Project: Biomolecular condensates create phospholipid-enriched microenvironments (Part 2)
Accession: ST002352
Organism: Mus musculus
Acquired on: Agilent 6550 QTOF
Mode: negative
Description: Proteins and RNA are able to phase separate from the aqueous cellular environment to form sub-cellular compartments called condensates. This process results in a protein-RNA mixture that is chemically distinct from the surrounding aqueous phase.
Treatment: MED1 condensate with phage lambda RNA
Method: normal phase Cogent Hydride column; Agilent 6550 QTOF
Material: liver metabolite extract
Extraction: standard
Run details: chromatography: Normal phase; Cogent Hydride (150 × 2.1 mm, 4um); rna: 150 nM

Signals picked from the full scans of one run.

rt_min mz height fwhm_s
0.22 1027.062 2.2e3 11
0.29 1044.933 2.2e3 19
0.37 738.945 2.2e3 13
0.39 1088.921 2.2e3 16
0.49 1094.928 2.3e3 8
0.49 788.941 2.0e3 7
0.59 190.014 4.8e4 13
0.59 288.007 3.5e4 12
0.59 139.003 3.2e4 13
0.60 160.025 4.9e4 10
0.60 333.038 4.9e4 10
0.60 266.030 4.6e4 10
0.60 271.052 4.5e4 7
0.60 324.031 4.4e4 15
0.60 356.009 4.2e4 14
0.60 121.030 4.1e4 15
0.60 698.009 3.0e4 14
0.62 174.041 4.6e4 15
0.62 218.989 4.1e4 20
0.62 132.031 4.0e4 14
0.62 669.037 3.3e4 15
0.62 353.001 3.2e4 15
0.62 537.636 3.1e4 11
0.62 682.028 2.6e4 13
0.64 539.942 3.9e4 11
0.64 286.999 3.1e4 15
0.64 454.006 2.8e4 12
0.64 295.031 2.6e4 12
0.64 374.010 2.4e4 14
0.65 187.072 4.0e4 13
0.65 433.012 3.2e4 12
0.65 257.036 2.6e4 14
0.65 196.905 2.5e4 11
0.67 331.037 4.0e4 10
0.67 393.012 3.6e4 15
0.67 376.992 3.3e4 15
0.67 389.012 3.0e4 12
0.67 463.187 3.0e4 11
0.67 131.035 2.8e4 11
0.67 146.988 2.7e4 15
0.67 352.006 2.7e4 13
0.67 423.009 2.6e4 11
0.67 330.002 2.6e4 10
0.67 491.008 2.4e4 11
0.67 157.088 2.4e4 9
0.67 135.971 2.1e4 9
0.69 176.999 3.7e4 16
0.69 215.068 3.0e4 12
0.69 459.000 2.7e4 11
0.69 280.989 2.6e4 10
0.69 199.134 2.5e4 9
0.69 202.998 2.3e4 10
0.69 190.998 2.3e4 10
0.69 270.004 1.9e4 8
0.70 234.997 3.6e4 15
0.70 302.997 3.5e4 14
0.70 89.025 3.4e4 13
0.70 373.010 3.4e4 13
0.70 441.004 3.2e4 13
0.70 129.056 3.2e4 12
0.70 437.436 3.1e4 11
0.70 508.047 3.0e4 10
0.70 448.999 3.0e4 12
0.70 238.980 2.9e4 11
0.70 115.076 2.9e4 12
0.70 268.995 2.9e4 9
0.70 507.514 2.8e4 11
0.70 325.028 2.8e4 7
0.70 204.991 2.4e4 11
0.70 188.000 2.4e4 11
0.70 160.936 2.3e4 10
0.70 289.001 2.3e4 10
0.70 519.016 2.1e4 8
0.70 227.165 1.9e4 8
0.70 397.006 1.9e4 8
0.70 241.002 1.8e4 7
0.70 619.022 1.7e4 7
0.72 295.889 4.6e4 13
0.72 379.252 4.6e4 13
0.72 34.968 4.4e4 13
0.72 325.311 4.3e4 12
0.72 171.103 3.2e4 11
0.72 268.998 2.6e4 9
0.72 426.997 2.4e4 12
0.72 305.001 2.3e4 6
0.72 435.009 2.3e4 11
0.72 605.623 2.1e4 9
0.72 413.010 1.9e4 7
0.72 170.008 1.6e4 5
0.74 129.092 4.7e4 14
0.74 226.996 4.7e4 18
0.74 309.000 4.3e4 16
0.74 381.374 3.5e4 12
0.74 270.991 3.5e4 15
0.74 493.499 3.1e4 11
0.74 367.358 3.1e4 11
0.74 369.060 2.9e4 10
0.74 127.002 2.7e4 15
0.74 213.150 2.4e4 9
0.74 126.905 2.4e4 10
